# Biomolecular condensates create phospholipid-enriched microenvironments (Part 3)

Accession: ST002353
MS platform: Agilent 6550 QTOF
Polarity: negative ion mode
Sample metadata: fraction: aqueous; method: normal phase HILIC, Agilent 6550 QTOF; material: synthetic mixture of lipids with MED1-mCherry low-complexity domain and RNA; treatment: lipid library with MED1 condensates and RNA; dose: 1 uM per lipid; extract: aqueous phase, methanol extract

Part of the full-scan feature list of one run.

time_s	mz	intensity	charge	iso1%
1052	241.217	1.1e4	-	-
1052	215.006	6.7e3	-	-
1053	137.027	6.7e3	-	-
1054	339.181	6.8e3	-	-
1056	314.068	3.0e4	-	-
1056	283.154	7.5e3	-	-
1058	249.149	1.2e4	-	-
1059	260.957	8.7e3	-	-
1060	237.147	6.4e3	-	-
1060	167.071	5.8e3	-	-
1061	265.109	1.4e4	-	-
1061	240.132	1.2e4	-	-
1062	195.066	9.4e3	-	-
1062	199.134	8.4e3	-	-
1066	390.036	2.0e4	-	-
1066	241.109	1.4e4	-	-
1066	170.018	7.3e3	-	-
1067	227.129	1.0e4	-	-
1068	195.139	9.3e3	-	-
1070	323.148	7.4e3	-	-
1071	44.997	1.8e4	-	-
1074	252.133	9.0e3	-	-
1074	396.930	8.9e3	-	-
1076	83.011	1.2e4	-	-
1079	1034.991	2.8e4	-	-
1079	395.243	1.5e4	-	-
1081	190.999	1.2e4	-	-
1083	336.050	1.9e4	-	-
1083	358.032	1.2e4	-	-
1085	113.993	1.0e4	-	-
1086	323.150	8.1e3	-	-
1086	140.208	8.1e3	-	-
1087	655.421	2.5e4	1	46
1087	389.031	1.3e4	-	-
1087	268.978	9.8e3	-	-
1089	604.954	1.2e4	-	-
1090	427.018	2.0e4	-	-
1090	195.025	2.0e4	-	-
1091	685.041	1.7e4	-	-
1092	513.069	1.2e4	-	-
